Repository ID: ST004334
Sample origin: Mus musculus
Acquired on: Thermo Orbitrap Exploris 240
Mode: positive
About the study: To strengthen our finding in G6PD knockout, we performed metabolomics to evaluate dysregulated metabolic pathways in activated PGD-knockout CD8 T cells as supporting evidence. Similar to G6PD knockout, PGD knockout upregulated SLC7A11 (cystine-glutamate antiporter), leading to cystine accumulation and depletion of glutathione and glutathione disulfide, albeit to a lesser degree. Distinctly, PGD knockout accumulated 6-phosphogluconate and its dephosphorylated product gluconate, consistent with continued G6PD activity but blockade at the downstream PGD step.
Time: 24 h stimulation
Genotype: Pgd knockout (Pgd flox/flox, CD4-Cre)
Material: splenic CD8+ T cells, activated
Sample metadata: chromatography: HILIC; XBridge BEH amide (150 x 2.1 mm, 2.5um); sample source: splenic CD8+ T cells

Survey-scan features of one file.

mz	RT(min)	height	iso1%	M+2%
516.323	1.89	4.1e4	51	-
140.107	1.89	3.7e4	-	-
420.332	1.89	3.5e4	-	-
158.117	1.89	3.4e4	-	-
141.138	1.89	3.3e4	-	-
560.386	1.91	6.0e5	34	6
487.297	1.91	5.7e5	28	6
618.392	1.91	5.4e5	34	8
603.404	1.91	4.7e5	-	-
576.382	1.91	4.3e5	37	7
301.205	1.91	2.4e5	10	-
990.614	1.91	1.9e5	63	18
212.149	1.91	1.8e5	-	-
484.331	1.91	1.3e5	21	-
590.408	1.91	1.3e5	37	-
643.424	1.91	1.2e5	51	-
432.280	1.91	1.2e5	20	-
973.587	1.91	1.1e5	62	19
257.178	1.91	1.1e5	-	-
662.466	1.91	9.8e4	52	-
644.455	1.91	9.7e4	47	-
677.502	1.91	8.3e4	45	-
602.397	1.91	7.4e4	-	-
649.471	1.91	6.8e4	38	-
227.659	1.91	6.7e4	-	-
135.101	1.91	6.4e4	-	-
604.236	1.91	6.2e4	-	-
389.257	1.91	6.1e4	-	-
189.057	1.91	5.3e4	-	-
141.102	1.91	5.3e4	-	-
505.303	1.91	5.2e4	-	-
720.406	1.91	4.7e4	42	-
126.082	1.91	4.6e4	-	-
476.307	1.91	4.4e4	-	-
531.335	1.91	4.4e4	-	-
721.529	1.91	4.1e4	40	-
590.245	1.91	4.0e4	-	-
130.086	1.91	3.2e4	-	-
133.086	1.92	4.0e5	-	-
330.210	1.92	1.0e5	-	-
358.241	1.92	5.7e4	-	-
589.375	1.92	5.5e4	33	-
332.070	1.92	4.7e4	-	-
191.164	1.92	4.4e4	-	-
633.475	1.92	3.9e4	-	-
309.160	1.92	3.8e4	-	-
182.165	1.94	2.0e5	-	-
196.180	1.94	1.6e5	9	-
317.151	1.94	1.4e5	-	-
170.128	1.94	5.0e4	-	-
587.209	1.94	4.2e4	-	-
424.363	1.94	3.9e4	-	-
211.199	1.94	3.7e4	-	-
584.243	1.94	3.6e4	-	-
672.343	1.94	3.2e4	-	-
888.575	1.98	5.1e4	-	-
886.560	1.98	4.6e4	58	-
884.543	1.98	4.6e4	60	-
862.560	1.98	4.5e4	42	-
860.544	1.98	4.3e4	-	-
132.102	2.00	6.3e5	-	-
164.070	2.04	6.0e4	-	-
273.090	2.04	4.8e4	-	-
811.560	2.07	6.0e4	46	-
809.544	2.07	4.1e4	-	-
837.575	2.07	4.1e4	-	-
813.575	2.09	8.1e4	59	-
427.168	2.09	5.7e4	-	-
785.544	2.09	4.3e4	-	-
377.045	2.09	3.6e4	-	-
507.438	2.14	4.5e5	27	-
369.079	2.14	6.6e4	-	-
493.422	2.14	6.1e4	-	-
788.544	2.18	1.2e5	43	29
502.210	2.18	8.1e4	-	-
438.298	2.18	6.6e4	-	-
400.324	2.18	4.4e4	-	-
239.141	2.18	3.6e4	-	-
816.575	2.18	3.4e4	-	-
542.243	2.20	5.9e5	29	-
309.127	2.20	3.9e5	15	-
506.172	2.20	3.4e5	25	-
583.295	2.20	2.1e5	33	-
577.519	2.20	1.8e5	37	-
324.217	2.20	1.6e5	-	-
461.226	2.20	6.3e4	-	-
629.300	2.20	4.6e4	-	-
715.354	2.20	3.6e4	-	-
370.278	2.22	2.3e5	20	23
830.551	2.22	3.9e4	-	-
766.560	2.23	5.5e5	43	23
451.376	2.23	4.3e5	22	-
568.457	2.23	1.4e5	32	-
771.515	2.23	8.1e4	42	-
433.194	2.23	8.1e4	-	-
584.243	2.23	7.7e4	-	-
792.576	2.23	7.2e4	45	-
764.544	2.23	5.7e4	-	-
211.132	2.23	5.7e4	-	-
670.296	2.23	4.3e4	-	-
435.192	2.23	4.0e4	-	-
239.128	2.23	3.5e4	-	-
687.323	2.23	3.5e4	-	-
189.148	2.23	3.4e4	-	-
670.274	2.25	3.4e5	37	-
540.426	2.25	3.1e5	28	-
683.269	2.25	2.4e5	34	-
647.197	2.25	1.3e5	-	-
322.274	2.25	9.9e4	-	-
288.180	2.25	8.3e4	-	-
437.360	2.25	7.9e4	-	-
348.289	2.25	7.8e4	-	-
340.191	2.25	7.2e4	-	-
465.391	2.25	7.1e4	-	-
673.326	2.25	6.6e4	-	-
350.305	2.25	5.3e4	-	-
342.246	2.25	4.7e4	-	-
368.262	2.25	3.3e4	-	-
386.272	2.27	7.6e4	-	-
302.305	2.27	7.1e4	-	-
300.289	2.27	5.4e4	-	-
209.153	2.27	3.8e4	-	-
184.060	2.29	4.9e5	-	-
302.215	2.29	4.6e5	-	-
149.023	2.29	3.2e5	-	-
707.105	2.29	2.4e5	38	-
189.058	2.29	2.0e5	-	-
732.342	2.29	1.6e5	36	-
719.346	2.29	1.5e5	33	-
468.195	2.29	9.9e4	-	-
934.641	2.29	8.4e4	-	-
298.274	2.29	7.3e4	-	-
952.304	2.29	7.1e4	84	-
801.572	2.29	6.8e4	-	-
165.021	2.29	4.4e4	-	-
327.290	2.29	4.1e4	-	-
227.200	2.29	3.3e4	-	-
288.199	2.30	6.4e5	-	-
998.290	2.30	5.9e5	86	-
676.305	2.30	5.8e5	26	-
691.315	2.30	5.2e5	29	-
667.191	2.30	3.4e5	-	-
646.258	2.30	3.4e5	27	-
752.539	2.30	3.4e5	51	13
709.326	2.30	2.6e5	-	-
705.294	2.30	2.5e5	25	-
212.149	2.30	2.2e5	-	-
804.265	2.30	1.9e5	63	49
707.311	2.30	1.9e5	27	-
692.299	2.30	1.9e5	-	-
723.306	2.30	1.9e5	-	-
682.364	2.30	1.9e5	39	-
695.360	2.30	1.7e5	-	-
891.279	2.30	1.6e5	86	57
663.285	2.30	1.4e5	-	-
386.327	2.30	1.4e5	-	-
693.331	2.30	1.4e5	-	-
672.274	2.30	1.2e5	-	-
744.469	2.30	1.2e5	-	-
409.179	2.30	1.1e5	-	-
878.283	2.30	1.1e5	86	66
656.298	2.30	9.8e4	-	-
801.552	2.30	9.2e4	-	-
658.294	2.30	9.0e4	-	-
966.298	2.30	8.9e4	72	-
647.460	2.30	8.5e4	-	-
790.248	2.30	7.6e4	80	-
906.486	2.30	7.2e4	-	-
750.524	2.30	6.0e4	-	-
386.309	2.30	5.1e4	-	-
721.291	2.30	4.8e4	-	-
679.279	2.30	4.7e4	-	-
344.243	2.30	4.4e4	-	-
353.048	2.32	5.1e5	-	-
501.336	2.32	4.6e5	26	-
670.469	2.32	2.4e5	42	-
743.242	2.32	2.0e5	69	39
817.260	2.32	2.0e5	74	52
642.212	2.32	2.0e5	54	35
274.183	2.32	1.9e5	-	-
685.437	2.32	1.9e5	41	-
688.268	2.32	1.8e5	-	-
449.149	2.32	1.7e5	-	-
698.500	2.32	1.5e5	43	-
696.476	2.32	1.5e5	38	-
327.232	2.32	1.5e5	-	-
542.196	2.32	1.4e5	-	-
716.230	2.32	1.4e5	63	-
484.310	2.32	1.4e5	-	-
624.419	2.32	1.3e5	48	-
648.274	2.32	1.1e5	-	-
712.471	2.32	1.1e5	-	-
928.229	2.32	1.1e5	-	-
929.228	2.32	1.1e5	78	-
679.449	2.32	8.2e4	-	-
690.283	2.32	7.8e4	-	-
856.208	2.32	7.6e4	-	-
552.198	2.32	7.0e4	-	-
472.452	2.32	6.8e4	-	-
460.415	2.32	6.8e4	-	-
170.122	2.32	5.7e4	-	-
559.396	2.33	2.8e5	-	-
568.193	2.33	2.7e5	48	-
819.581	2.33	2.6e5	52	-
730.246	2.33	2.5e5	63	44
183.149	2.33	2.3e5	-	-
460.364	2.33	1.8e5	-	-
669.223	2.33	1.8e5	-	-
611.169	2.33	1.5e5	-	-
637.305	2.33	1.5e5	-	-
536.166	2.33	1.1e5	-	-
593.158	2.33	1.0e5	-	-
167.154	2.33	8.7e4	-	-
855.210	2.33	8.2e4	-	-
480.405	2.33	7.5e4	-	-
520.434	2.33	7.3e4	-	-
444.421	2.33	7.3e4	-	-
537.150	2.35	6.9e5	40	25
582.208	2.35	6.6e5	36	24
798.589	2.35	6.4e5	53	-
464.374	2.35	6.0e5	26	-
299.258	2.35	5.6e5	21	-
490.390	2.35	5.2e5	31	-
167.034	2.35	5.0e5	-	-
413.267	2.35	4.5e5	24	-
546.401	2.35	4.4e5	24	-
402.373	2.35	4.2e5	28	-
656.227	2.35	4.0e5	53	35
531.275	2.35	3.7e5	36	-
490.345	2.35	3.7e5	-	-
442.354	2.35	3.7e5	23	-
516.361	2.35	3.6e5	-	-
396.420	2.35	3.5e5	31	-
424.452	2.35	2.8e5	29	-
260.168	2.35	2.5e5	-	-
554.441	2.35	2.3e5	36	-
494.174	2.35	2.1e5	-	-
704.196	2.35	1.9e5	-	-
261.148	2.35	1.8e5	-	-
576.333	2.35	1.7e5	-	-
537.486	2.35	1.6e5	-	-
477.428	2.35	1.4e5	-	-
586.440	2.35	1.4e5	-	-
491.444	2.35	1.3e5	-	-
410.436	2.35	1.2e5	-	-
515.329	2.35	1.2e5	-	-
595.203	2.35	1.2e5	-	-
589.328	2.35	1.2e5	-	-
357.300	2.35	1.1e5	-	-
513.350	2.35	9.9e4	-	-
475.298	2.35	9.4e4	-	-
487.335	2.35	7.9e4	-	-
566.440	2.35	7.6e4	-	-
634.541	2.35	7.4e4	-	-
425.305	2.35	7.1e4	-	-
610.184	2.35	6.4e4	-	-
354.373	2.36	6.8e5	23	-
368.389	2.36	5.4e5	21	-
499.334	2.36	4.8e5	35	-
370.332	2.36	4.6e5	-	-
374.342	2.36	4.3e5	22	-
313.274	2.36	4.3e5	-	-
519.140	2.36	4.2e5	38	24
473.318	2.36	3.9e5	30	-
429.373	2.36	3.9e5	29	-
365.339	2.36	3.7e5	-	-
403.233	2.36	2.9e5	-	-
998.760	2.36	2.8e5	-	-
366.323	2.36	2.7e5	-	-
382.405	2.36	2.4e5	-	-
479.444	2.36	2.3e5	-	-
452.483	2.36	2.0e5	-	-
353.342	2.36	1.9e5	-	-
480.367	2.36	1.8e5	-	-
421.366	2.36	1.7e5	-	-
505.447	2.36	1.6e5	-	-
474.313	2.36	1.5e5	-	-
330.301	2.36	1.4e5	-	-
457.287	2.36	1.3e5	-	-
595.138	2.36	1.1e5	-	-
316.285	2.36	1.1e5	-	-
663.425	2.36	1.1e5	-	-
713.424	2.36	1.1e5	-	-
456.369	2.36	1.0e5	-	-
336.297	2.36	1.0e5	-	-
223.061	2.36	1.0e5	-	-
386.342	2.36	9.7e4	-	-
412.343	2.36	9.6e4	-	-
686.359	2.36	9.2e4	-	-
414.374	2.36	8.9e4	-	-
438.467	2.36	8.1e4	-	-
442.405	2.36	7.4e4	-	-
523.470	2.36	7.3e4	-	-
468.442	2.36	6.9e4	-	-
662.575	2.36	6.7e4	-	-
780.193	2.36	6.4e4	-	-
447.384	2.36	5.9e4	-	-
329.247	2.36	5.8e4	-	-
344.316	2.36	5.1e4	-	-
508.189	2.38	4.5e5	35	22
285.242	2.38	4.2e5	-	-
484.255	2.38	4.1e5	25	-
463.449	2.38	3.1e5	27	-
446.400	2.38	2.8e5	-	-
423.381	2.38	2.5e5	-	-
396.384	2.38	2.0e5	-	-
405.264	2.38	1.6e5	-	-
476.359	2.38	1.6e5	-	-
323.293	2.38	1.5e5	-	-
280.263	2.38	1.4e5	-	-
342.301	2.38	1.3e5	-	-
356.316	2.38	1.3e5	-	-
360.326	2.38	1.2e5	-	-
290.284	2.38	1.2e5	-	-
412.379	2.38	1.0e5	-	-
315.174	2.38	9.6e4	-	-
318.316	2.38	9.6e4	-	-
352.358	2.38	9.3e4	-	-
364.358	2.38	8.6e4	-	-
564.296	2.38	8.1e4	-	-
506.455	2.40	5.3e5	25	-
311.295	2.40	4.4e5	-	-
450.205	2.40	3.1e5	-	-
368.353	2.40	3.0e5	-	-
283.263	2.40	3.0e5	-	-
414.228	2.40	2.6e5	-	-
440.411	2.40	1.9e5	-	-
370.369	2.40	1.8e5	-	-
382.369	2.40	1.8e5	-	-
434.170	2.40	1.7e5	-	-
521.119	2.40	1.6e5	45	-
324.326	2.40	1.6e5	-	-
281.247	2.40	1.5e5	-	-
304.300	2.40	1.4e5	-	-
276.268	2.40	1.4e5	-	-
314.269	2.40	1.3e5	-	-
361.222	2.40	1.2e5	-	-
439.426	2.40	1.2e5	-	-
974.774	2.40	1.1e5	-	-
241.074	2.40	1.1e5	-	-
339.290	2.40	1.0e5	-	-
328.285	2.40	9.9e4	-	-
299.062	2.40	9.6e4	-	-
303.232	2.40	9.1e4	-	-
332.295	2.40	9.1e4	-	-
309.279	2.40	9.0e4	-	-
452.338	2.40	8.2e4	-	-
334.297	2.40	8.2e4	-	-
960.759	2.40	7.0e4	-	-
299.080	2.41	4.4e5	-	-
205.086	2.41	4.0e5	-	-
433.178	2.41	3.7e5	25	33
271.227	2.41	3.7e5	-	-
262.253	2.41	3.6e5	-	-
250.180	2.41	2.7e5	-	-
441.322	2.41	2.7e5	-	-
255.232	2.41	2.6e5	-	-
574.321	2.41	2.5e5	-	-
224.063	2.41	2.3e5	-	-
407.280	2.41	2.3e5	-	-
579.106	2.41	2.1e5	42	-
354.337	2.41	2.0e5	-	-
305.248	2.41	1.7e5	-	-
387.209	2.41	1.6e5	-	-
225.061	2.41	1.5e5	-	-
329.154	2.41	1.5e5	-	-
340.322	2.41	1.4e5	-	-
381.316	2.41	1.3e5	-	-
274.253	2.41	1.2e5	-	-
168.055	2.41	1.1e5	-	-
314.233	2.41	1.1e5	-	-
609.630	2.41	1.1e5	-	-
478.236	2.41	9.9e4	-	-
248.237	2.41	9.6e4	-	-
491.232	2.41	9.2e4	-	-
383.332	2.41	8.7e4	-	-
653.126	2.41	8.2e4	-	-
150.044	2.41	7.8e4	-	-
279.232	2.41	7.1e4	-	-
380.352	2.41	5.9e4	-	-
296.295	2.43	5.8e5	14	-
286.253	2.43	4.0e5	18	-
369.352	2.43	3.5e5	27	-
281.051	2.43	2.6e5	-	-
232.136	2.43	2.2e5	-	-
399.251	2.43	2.2e5	-	-
342.337	2.43	2.2e5	-	-
447.100	2.43	2.0e5	-	-
595.615	2.43	1.9e5	-	-
434.385	2.43	1.8e5	-	-
482.382	2.43	1.4e5	-	-
295.227	2.43	1.4e5	-	-
314.305	2.43	1.2e5	-	-
463.378	2.43	1.2e5	-	-
403.248	2.43	1.2e5	-	-
241.216	2.43	1.2e5	-	-
311.258	2.43	1.2e5	-	-
350.292	2.43	1.1e5	-	-
411.395	2.43	1.1e5	-	-
320.316	2.43	6.1e4	-	-
